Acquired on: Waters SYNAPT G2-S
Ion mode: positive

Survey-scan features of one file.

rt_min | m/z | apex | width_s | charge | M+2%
6.16 | 427.158 | 1.4e3 | 24 | - | -
6.16 | 217.122 | 1.3e3 | 33 | - | -
6.16 | 317.138 | 8.7e2 | 32 | - | -
6.16 | 397.256 | 7.7e2 | 20 | - | -
6.16 | 171.149 | 6.3e2 | 36 | - | -
6.16 | 525.230 | 5.9e2 | 41 | - | -
6.22 | 203.071 | 2.5e3 | 34 | - | -
6.22 | 149.133 | 2.2e3 | 74 | - | -
6.22 | 377.195 | 2.2e3 | 17 | - | -
6.22 | 581.237 | 2.2e3 | 29 | - | -
6.22 | 121.065 | 1.4e3 | 58 | - | -
6.22 | 207.103 | 1.3e3 | 20 | - | -
6.22 | 165.070 | 1.0e3 | 58 | - | -
6.22 | 301.075 | 7.3e2 | 32 | - | -
6.22 | 233.079 | 5.7e2 | 42 | - | -
6.28 | 187.148 | 2.2e3 | 36 | - | -
6.28 | 173.133 | 2.0e3 | 62 | - | -
6.28 | 527.247 | 1.8e3 | 41 | - | -
6.28 | 143.086 | 1.7e3 | 37 | - | -
6.28 | 215.143 | 1.5e3 | 53 | - | -
6.28 | 233.153 | 1.5e3 | 49 | - | -
6.28 | 309.167 | 1.2e3 | 90 | - | -
6.28 | 235.096 | 1.2e3 | 29 | - | -
6.36 | 281.173 | 2.5e3 | 24 | - | -
6.36 | 323.184 | 2.3e3 | 58 | - | -
6.36 | 251.180 | 2.3e3 | 29 | - | -
6.36 | 429.172 | 2.0e3 | 32 | - | -
6.36 | 109.102 | 1.9e3 | 49 | - | -
6.36 | 307.152 | 1.3e3 | 69 | - | -
6.36 | 291.157 | 1.1e3 | 94 | - | -
6.36 | 152.063 | 9.2e2 | 62 | - | -
6.36 | 275.200 | 8.5e2 | 71 | - | -
6.42 | 171.117 | 1.8e3 | 53 | - | -
6.42 | 201.164 | 1.7e3 | 90 | - | -
6.42 | 203.144 | 1.5e3 | 58 | - | -
6.42 | 185.133 | 1.4e3 | 83 | - | -
6.42 | 239.164 | 1.3e3 | 62 | - | -
6.42 | 339.178 | 1.0e3 | 49 | - | -
6.42 | 351.216 | 9.1e2 | 49 | - | -
6.42 | 246.153 | 9.1e2 | 22 | - | -
6.42 | 249.108 | 7.9e2 | 41 | - | -
6.50 | 279.158 | 1.7e3 | 74 | - | -
6.50 | 232.997 | 1.4e3 | 65 | - | -
6.50 | 303.159 | 1.1e3 | 74 | - | -
6.50 | 277.179 | 6.2e2 | 73 | - | -
6.56 | 229.159 | 2.5e3 | 24 | - | -
6.56 | 355.136 | 2.2e3 | 34 | - | -
6.56 | 335.185 | 2.2e3 | 29 | - | -
6.56 | 130.050 | 1.7e3 | 53 | - | -
6.56 | 273.185 | 1.7e3 | 41 | - | -
6.56 | 427.193 | 1.5e3 | 41 | - | -
6.56 | 337.164 | 1.4e3 | 37 | - | -
6.56 | 395.206 | 1.3e3 | 46 | - | -
6.56 | 157.102 | 1.2e3 | 69 | - | -
6.56 | 395.241 | 1.2e3 | 46 | - | -
6.56 | 211.148 | 1.1e3 | 58 | - | -
6.56 | 509.236 | 1.0e3 | 50 | - | -
6.56 | 141.019 | 9.9e2 | 46 | - | -
6.56 | 141.070 | 9.7e2 | 79 | - | -
6.56 | 231.175 | 8.3e2 | 57 | - | -
6.56 | 177.164 | 8.3e2 | 29 | - | -
6.56 | 421.184 | 7.0e2 | 29 | - | -
6.64 | 293.173 | 2.5e3 | 37 | - | -
6.64 | 247.170 | 2.5e3 | 50 | - | -
6.64 | 241.196 | 2.0e3 | 29 | - | -
6.64 | 163.112 | 1.4e3 | 66 | - | -
6.64 | 391.208 | 1.4e3 | 25 | - | -
6.64 | 227.180 | 6.3e2 | 53 | - | -
6.70 | 289.142 | 2.5e3 | 25 | - | -
6.70 | 319.153 | 2.4e3 | 34 | - | -
6.70 | 263.163 | 1.8e3 | 37 | - | -
6.70 | 511.252 | 1.6e3 | 29 | - | -
6.70 | 261.148 | 1.5e3 | 69 | - | -
6.70 | 297.222 | 1.5e3 | 42 | - | -
6.70 | 249.148 | 1.2e3 | 66 | - | -
6.76 | 535.250 | 2.5e3 | 49 | - | -
6.76 | 607.308 | 2.1e3 | 20 | - | -
6.76 | 221.154 | 2.0e3 | 69 | - | -
6.76 | 483.218 | 1.9e3 | 34 | - | -
6.76 | 159.081 | 1.1e3 | 69 | - | -
6.76 | 371.258 | 9.9e2 | 49 | - | -
6.76 | 469.206 | 9.7e2 | 41 | - | -
6.76 | 537.258 | 5.6e2 | 49 | - | -
6.84 | 175.112 | 2.5e3 | 17 | - | -
6.84 | 415.192 | 2.1e3 | 58 | - | -
6.84 | 443.188 | 2.0e3 | 29 | - | -
6.84 | 193.123 | 1.9e3 | 24 | - | -
6.84 | 249.185 | 1.3e3 | 69 | - | -
6.84 | 353.194 | 1.2e3 | 58 | - | -
6.84 | 379.245 | 1.2e3 | 33 | - | -
6.84 | 351.179 | 1.1e3 | 46 | - | -
6.84 | 409.219 | 1.1e3 | 46 | - | -
6.84 | 373.198 | 6.2e2 | 37 | - | -
6.84 | 287.164 | 6.2e2 | 25 | - | -
6.84 | 144.993 | 5.5e2 | 69 | - | -
6.90 | 321.168 | 1.9e3 | 61 | - | -
6.90 | 515.297 | 1.5e3 | 24 | - | -
6.90 | 393.225 | 1.5e3 | 37 | - | -
6.90 | 363.179 | 1.3e3 | 58 | - | -
6.90 | 375.214 | 1.1e3 | 53 | - | -
6.90 | 267.157 | 1.0e3 | 44 | - | -
6.90 | 307.190 | 9.6e2 | 57 | - | -
6.90 | 539.282 | 9.3e2 | 49 | - | -
6.90 | 521.272 | 8.3e2 | 33 | - | -
6.90 | 397.311 | 6.9e2 | 37 | - | -
6.90 | 417.225 | 6.7e2 | 17 | - | -
6.90 | 350.199 | 5.1e2 | 32 | - | -
6.98 | 217.122 | 2.4e3 | 20 | - | -
6.98 | 189.164 | 1.9e3 | 29 | - | -
6.98 | 265.180 | 1.9e3 | 29 | - | -
6.98 | 425.215 | 1.7e3 | 22 | - | -
6.98 | 443.224 | 1.5e3 | 17 | - | -
6.98 | 175.149 | 1.5e3 | 86 | - | -
6.98 | 386.289 | 1.3e3 | 33 | - | -
6.98 | 317.211 | 1.3e3 | 25 | - | -
6.98 | 389.268 | 1.1e3 | 32 | - | -
6.98 | 463.193 | 1.1e3 | 41 | - | -
6.98 | 381.314 | 9.5e2 | 25 | - | -
6.98 | 345.168 | 7.7e2 | 40 | - | -
6.98 | 531.296 | 7.3e2 | 32 | - | -
6.98 | 337.200 | 6.7e2 | 33 | - | -
6.98 | 291.196 | 6.2e2 | 32 | - | -
7.04 | 318.209 | 2.5e3 | 24 | - | -
7.04 | 651.370 | 2.4e3 | 25 | - | -
7.04 | 377.231 | 1.2e3 | 53 | - | -
7.04 | 271.169 | 8.0e2 | 25 | - | -
7.12 | 609.364 | 2.3e3 | 20 | - | -
7.12 | 523.251 | 2.2e3 | 25 | - | -
7.12 | 479.224 | 1.5e3 | 32 | - | -
7.12 | 379.211 | 1.2e3 | 41 | - | -
7.12 | 457.241 | 7.8e2 | 20 | - | -
7.18 | 353.248 | 2.5e3 | 54 | - | -
7.18 | 468.274 | 2.0e3 | 15 | - | -
7.18 | 331.189 | 5.9e2 | 53 | - | -
7.18 | 319.227 | 5.7e2 | 40 | - | -
7.18 | 190.934 | 5.3e2 | 53 | - | -
7.23 | 347.184 | 1.1e3 | 42 | - | -
7.23 | 243.210 | 8.9e2 | 42 | - | -
7.23 | 467.225 | 8.3e2 | 41 | - | -
7.23 | 225.164 | 6.9e2 | 37 | - | -
7.23 | 365.228 | 4.7e2 | 20 | - | -
7.23 | 217.195 | 4.5e2 | 37 | - | -
7.31 | 199.148 | 1.6e3 | 90 | - | -
7.31 | 215.180 | 1.4e3 | 33 | - | -
7.31 | 469.241 | 1.2e3 | 37 | - | -
7.31 | 523.288 | 9.3e2 | 24 | - | -
7.31 | 289.178 | 7.0e2 | 37 | - | -
7.31 | 471.221 | 6.6e2 | 15 | - | -
7.31 | 308.208 | 5.4e2 | 17 | - | -
7.31 | 513.210 | 4.4e2 | 32 | - | -
7.31 | 279.193 | 4.3e2 | 32 | - | -
7.31 | 481.239 | 3.6e2 | 28 | - | -
7.37 | 515.300 | 2.5e3 | 17 | - | -
7.37 | 279.232 | 1.6e3 | 21 | - | -
7.37 | 383.167 | 1.6e3 | 20 | - | -
7.45 | 203.180 | 2.5e3 | 16 | - | -
7.45 | 217.032 | 1.7e3 | 13 | - | -
7.45 | 495.256 | 9.5e2 | 45 | - | -
7.45 | 345.205 | 6.3e2 | 16 | - | -
7.45 | 289.139 | 4.1e2 | 21 | - | -
7.51 | 437.215 | 2.4e3 | 13 | - | -
7.51 | 519.254 | 1.4e3 | 16 | - | -
7.51 | 507.256 | 4.4e2 | 23 | - | -
7.51 | 205.123 | 2.6e2 | 28 | - | -
7.59 | 405.224 | 2.3e3 | 20 | - | -
7.59 | 149.024 | 1.1e3 | 36 | - | -
7.59 | 184.887 | 7.3e2 | 64 | - | -
7.59 | 464.283 | 4.6e2 | 23 | - | -
7.59 | 223.169 | 3.7e2 | 16 | - | -
7.65 | 537.303 | 1.3e3 | 20 | 1 | -
7.65 | 494.282 | 8.9e2 | 24 | - | -
7.65 | 194.118 | 7.7e2 | 65 | 1 | -
7.65 | 581.327 | 6.2e2 | 20 | - | -
7.65 | 553.281 | 2.5e2 | 20 | - | -
7.70 | 268.264 | 1.4e3 | 15 | - | -
7.70 | 371.163 | 3.9e2 | 28 | - | -
7.70 | 465.285 | 2.9e2 | 20 | - | -
7.78 | 497.268 | 3.3e2 | 28 | - | -
7.78 | 116.964 | 2.5e2 | 52 | - | -
7.78 | 141.936 | 2.4e2 | 56 | - | -
7.78 | 361.236 | 2.4e2 | 20 | - | -
7.78 | 140.962 | 2.3e2 | 67 | - | -
7.78 | 125.970 | 2.1e2 | 60 | - | -
7.84 | 350.254 | 2.4e3 | 23 | 1 | 11
7.84 | 367.209 | 8.2e2 | 16 | - | -
7.84 | 220.113 | 4.4e2 | 69 | - | -
7.84 | 128.958 | 2.2e2 | 47 | - | -
7.84 | 287.099 | 2.0e2 | 36 | - | -
7.92 | 140.991 | 3.4e2 | 20 | - | -
7.92 | 310.205 | 2.3e2 | 59 | - | -
7.92 | 109.103 | 2.1e2 | 48 | - | -
7.97 | 143.960 | 6.0e2 | 24 | - | -
7.97 | 112.968 | 3.5e2 | 51 | - | -
7.97 | 137.965 | 3.5e2 | 96 | - | -
7.97 | 245.883 | 3.1e2 | 33 | - | -
7.97 | 221.150 | 2.8e2 | 23 | - | -
7.97 | 191.179 | 2.6e2 | 36 | - | -
7.97 | 104.954 | 2.1e2 | 39 | - | -
7.97 | 108.069 | 1.8e2 | 44 | - | -
8.05 | 301.176 | 4.4e2 | 33 | - | -
8.05 | 305.210 | 3.1e2 | 56 | - | -
8.05 | 119.958 | 2.9e2 | 51 | - | -
8.11 | 353.207 | 1.1e3 | 12 | - | -
8.11 | 237.147 | 1.1e3 | 12 | - | -
8.11 | 253.142 | 6.5e2 | 12 | - | -
8.11 | 133.975 | 3.2e2 | 80 | - | -
8.11 | 277.176 | 2.5e2 | 28 | - | -
8.11 | 161.134 | 2.5e2 | 36 | - | -
8.17 | 307.188 | 2.0e3 | 12 | 1 | -
8.17 | 213.144 | 4.1e2 | 31 | - | -
8.17 | 101.965 | 3.9e2 | 84 | - | -
8.17 | 259.166 | 3.4e2 | 28 | - | -
8.17 | 118.968 | 2.7e2 | 43 | - | -
8.17 | 104.072 | 2.3e2 | 35 | - | -
8.17 | 249.146 | 1.9e2 | 31 | - | -
8.25 | 117.960 | 1.4e3 | 112 | 1 | -
8.25 | 116.973 | 4.4e2 | 56 | - | -
8.25 | 361.150 | 4.2e2 | 64 | - | -
8.25 | 283.190 | 4.0e2 | 36 | - | -
8.25 | 135.971 | 3.4e2 | 44 | - | -
8.25 | 271.153 | 2.1e2 | 44 | - | -
8.25 | 165.114 | 2.0e2 | 20 | - | -
8.25 | 195.930 | 1.8e2 | 24 | - | -
8.30 | 249.184 | 1.1e3 | 33 | - | -
8.30 | 367.245 | 1.0e3 | 16 | - | -
8.30 | 243.884 | 6.8e2 | 117 | - | -
8.30 | 143.982 | 4.0e2 | 96 | - | -
8.30 | 145.955 | 3.8e2 | 39 | - | -
8.30 | 138.973 | 3.4e2 | 44 | - | -
8.30 | 134.071 | 2.2e2 | 44 | - | -
8.30 | 162.966 | 1.9e2 | 51 | - | -
8.38 | 141.984 | 2.5e3 | 137 | - | -
8.38 | 241.178 | 1.6e3 | 24 | - | -
8.38 | 181.073 | 4.8e2 | 149 | - | -
8.38 | 311.127 | 4.1e2 | 52 | - | -
8.38 | 133.977 | 3.5e2 | 28 | - | -
8.44 | 385.178 | 9.4e2 | 33 | 1 | -
8.44 | 436.346 | 8.5e2 | 28 | - | -
8.44 | 215.890 | 5.3e2 | 107 | - | -
8.44 | 329.210 | 4.6e2 | 68 | - | -
8.44 | 621.270 | 1.6e2 | 44 | - | -
8.52 | 126.961 | 1.1e3 | 89 | - | -
8.52 | 100.511 | 8.4e2 | 109 | - | -
8.52 | 101.958 | 3.4e2 | 39 | - | -
8.52 | 122.097 | 2.6e2 | 44 | - | -
8.52 | 383.185 | 2.3e2 | 20 | - | -
8.52 | 332.094 | 1.9e2 | 48 | - | -
8.52 | 315.191 | 1.7e2 | 31 | - | -
8.57 | 161.096 | 9.9e2 | 28 | - | -
8.57 | 507.302 | 8.2e2 | 16 | - | -
8.57 | 123.093 | 3.0e2 | 56 | - | -
8.57 | 162.102 | 2.5e2 | 44 | - | -
8.57 | 163.099 | 2.3e2 | 28 | - | -
8.63 | 263.198 | 1.1e3 | 20 | - | -
8.63 | 314.343 | 1.1e3 | 23 | - | -
8.63 | 293.209 | 6.1e2 | 31 | - | -
8.63 | 102.955 | 5.7e2 | 112 | - | -
8.63 | 235.207 | 4.0e2 | 64 | - | -
8.63 | 174.128 | 3.4e2 | 48 | - | -
8.71 | 335.219 | 1.6e3 | 16 | - | -
8.71 | 165.992 | 8.8e2 | 96 | - | -
8.71 | 143.960 | 7.3e2 | 137 | - | -
8.71 | 194.118 | 6.9e2 | 169 | - | -
8.71 | 105.035 | 6.1e2 | 36 | - | -
8.71 | 163.076 | 5.1e2 | 15 | - | -
8.71 | 182.963 | 3.6e2 | 84 | - | -
8.77 | 313.236 | 1.5e3 | 16 | - | -
8.77 | 133.064 | 1.5e3 | 127 | - | -
8.77 | 698.399 | 4.1e2 | 33 | - | -
8.85 | 615.349 | 1.4e3 | 32 | - | -
8.85 | 277.213 | 1.3e3 | 28 | - | -
8.85 | 546.640 | 7.7e2 | 28 | - | -
8.91 | 149.024 | 2.3e3 | 25 | - | -
8.91 | 133.086 | 5.7e2 | 40 | - | -
8.99 | 518.324 | 2.2e3 | 32 | - | -
8.99 | 156.043 | 6.5e2 | 149 | - | -
8.99 | 349.235 | 4.5e2 | 33 | - | -
9.04 | 140.997 | 4.0e2 | 56 | - | -
9.04 | 174.090 | 4.0e2 | 112 | - | -
9.10 | 283.224 | 1.8e3 | 15 | - | -
9.10 | 226.159 | 1.5e3 | 28 | - | -
9.10 | 327.251 | 1.1e3 | 15 | - | -
9.10 | 550.428 | 1.1e3 | 28 | - | -
9.10 | 321.241 | 6.3e2 | 32 | - | -
9.18 | 369.352 | 8.2e2 | 20 | - | -
9.18 | 291.232 | 7.9e2 | 45 | - | -
9.18 | 132.057 | 2.9e2 | 21 | - | -
9.24 | 350.267 | 2.2e3 | 17 | 1 | -
9.24 | 172.154 | 3.6e2 | 117 | - | -
9.24 | 361.238 | 3.2e2 | 35 | - | -
9.32 | 315.229 | 2.0e3 | 17 | - | -
9.32 | 399.214 | 1.5e3 | 20 | - | -
9.32 | 258.822 | 4.3e2 | 40 | - | -
9.38 | 305.246 | 1.8e3 | 17 | - | -
9.38 | 327.100 | 1.5e3 | 28 | - | -
9.38 | 579.349 | 8.0e2 | 20 | - | -
9.38 | 343.132 | 7.8e2 | 33 | - | -
9.38 | 307.225 | 5.2e2 | 28 | - | -
9.38 | 331.207 | 4.6e2 | 24 | - | -
9.38 | 402.357 | 4.1e2 | 40 | - | -
9.38 | 423.271 | 4.0e2 | 28 | - | -
9.46 | 473.346 | 2.0e3 | 20 | - | -
9.46 | 535.322 | 1.3e3 | 12 | - | -
9.46 | 684.201 | 6.7e2 | 48 | - | -
9.46 | 489.320 | 6.1e2 | 15 | - | -
9.46 | 751.511 | 6.0e2 | 20 | - | -
9.46 | 685.205 | 5.6e2 | 17 | - | -
9.46 | 230.247 | 5.2e2 | 37 | - | -
9.46 | 152.023 | 3.4e2 | 128 | - | -
9.46 | 367.243 | 2.7e2 | 28 | - | -
9.52 | 171.150 | 2.1e3 | 260 | - | -
9.52 | 261.110 | 1.3e3 | 132 | - | -
9.52 | 187.127 | 1.3e3 | 244 | - | -
9.52 | 459.307 | 9.2e2 | 17 | - | -
9.52 | 635.412 | 8.1e2 | 28 | - | -
9.52 | 236.168 | 7.5e2 | 70 | - | -
9.52 | 343.074 | 7.5e2 | 20 | - | -
9.52 | 706.131 | 7.4e2 | 40 | - | -
9.52 | 136.022 | 7.2e2 | 56 | - | -
9.52 | 136.049 | 5.7e2 | 69 | - | -
9.52 | 230.146 | 4.3e2 | 35 | - | -
9.52 | 145.107 | 4.3e2 | 68 | - | -
9.52 | 362.763 | 4.2e2 | 53 | - | -
9.52 | 160.097 | 4.2e2 | 96 | - | -
9.52 | 359.103 | 4.2e2 | 28 | - | -
9.52 | 201.111 | 3.7e2 | 48 | - | -
9.52 | 164.930 | 2.7e2 | 43 | - | -
9.52 | 725.299 | 2.5e2 | 40 | - | -
9.57 | 575.411 | 1.7e3 | 28 | - | -
9.57 | 619.438 | 1.7e3 | 32 | - | -
9.57 | 199.181 | 1.3e3 | 144 | - | -
9.57 | 427.243 | 1.1e3 | 15 | - | -
9.57 | 405.173 | 1.0e3 | 132 | - | -
9.57 | 705.132 | 9.3e2 | 48 | - | -
9.57 | 319.260 | 9.2e2 | 15 | - | -
9.57 | 591.386 | 8.1e2 | 15 | - | -
9.57 | 336.838 | 7.7e2 | 56 | - | -
9.57 | 351.251 | 7.1e2 | 15 | - | -
9.57 | 664.516 | 7.0e2 | 32 | - | -
9.57 | 445.170 | 6.3e2 | 72 | - | -
9.57 | 707.129 | 5.6e2 | 32 | 1 | -
9.57 | 441.298 | 5.1e2 | 48 | - | -
9.57 | 280.096 | 4.4e2 | 81 | - | -
9.57 | 104.071 | 4.0e2 | 93 | - | -
9.57 | 313.164 | 2.4e2 | 56 | - | -
9.65 | 353.208 | 1.5e3 | 17 | - | -
9.65 | 679.436 | 1.4e3 | 20 | - | -
9.65 | 383.277 | 1.3e3 | 25 | - | -
9.65 | 339.250 | 1.1e3 | 28 | - | -
9.65 | 252.877 | 8.3e2 | 43 | - | -
9.65 | 421.234 | 6.5e2 | 53 | - | -
9.65 | 220.112 | 5.5e2 | 48 | - | -
9.65 | 138.055 | 5.0e2 | 40 | - | -
9.65 | 229.069 | 4.9e2 | 232 | - | -
9.65 | 316.762 | 4.4e2 | 68 | - | -
9.65 | 610.186 | 3.4e2 | 28 | - | -
9.65 | 202.863 | 2.3e2 | 40 | - | -
9.65 | 274.796 | 2.1e2 | 33 | - | -
9.71 | 184.889 | 2.3e3 | 73 | 1 | -
9.71 | 282.280 | 2.2e3 | 21 | - | -
9.71 | 200.863 | 2.0e3 | 60 | - | -
9.71 | 166.085 | 1.4e3 | 119 | - | -
9.71 | 207.111 | 8.7e2 | 126 | - | -
9.71 | 427.305 | 8.0e2 | 36 | - | -
9.71 | 239.090 | 6.7e2 | 89 | - | -
9.71 | 284.815 | 6.6e2 | 52 | - | -
9.71 | 232.811 | 6.2e2 | 48 | - | -
9.71 | 352.803 | 5.8e2 | 48 | - | -
9.71 | 413.288 | 5.6e2 | 48 | - | -
9.71 | 398.241 | 5.2e2 | 65 | - | -
9.71 | 384.750 | 4.7e2 | 32 | - | -
9.71 | 241.178 | 4.1e2 | 96 | - | -
9.71 | 240.003 | 4.0e2 | 212 | - | -
9.71 | 114.092 | 4.0e2 | 81 | - | -
9.71 | 139.087 | 3.8e2 | 16 | - | -
9.71 | 427.209 | 3.7e2 | 32 | - | -
9.71 | 121.041 | 3.2e2 | 81 | - | -
9.71 | 178.099 | 2.9e2 | 48 | - | -
9.71 | 360.363 | 2.4e2 | 45 | - | -
9.79 | 201.074 | 1.2e3 | 240 | - | -
9.79 | 471.328 | 7.5e2 | 16 | - | -
9.79 | 300.789 | 6.0e2 | 48 | - | -
9.79 | 325.235 | 6.0e2 | 28 | - | -
9.79 | 285.132 | 5.3e2 | 129 | - | -
9.79 | 343.224 | 4.5e2 | 45 | - | -
9.79 | 302.079 | 4.0e2 | 89 | - | -
9.79 | 294.939 | 3.8e2 | 88 | - | -
9.79 | 227.127 | 3.7e2 | 81 | - | -
9.79 | 190.098 | 3.7e2 | 32 | - | -
9.79 | 515.355 | 3.6e2 | 28 | - | -
9.79 | 206.876 | 3.6e2 | 56 | - | -
9.79 | 287.148 | 3.5e2 | 45 | - | -
9.79 | 509.204 | 3.5e2 | 56 | - | -
9.79 | 229.105 | 3.5e2 | 49 | - | -
9.79 | 577.246 | 3.4e2 | 112 | - | -
9.85 | 216.837 | 1.4e3 | 61 | - | -
9.85 | 114.067 | 1.4e3 | 93 | - | -
9.85 | 353.267 | 1.2e3 | 25 | - | -
9.85 | 481.313 | 1.1e3 | 28 | - | -
9.85 | 315.178 | 8.1e2 | 140 | - | -
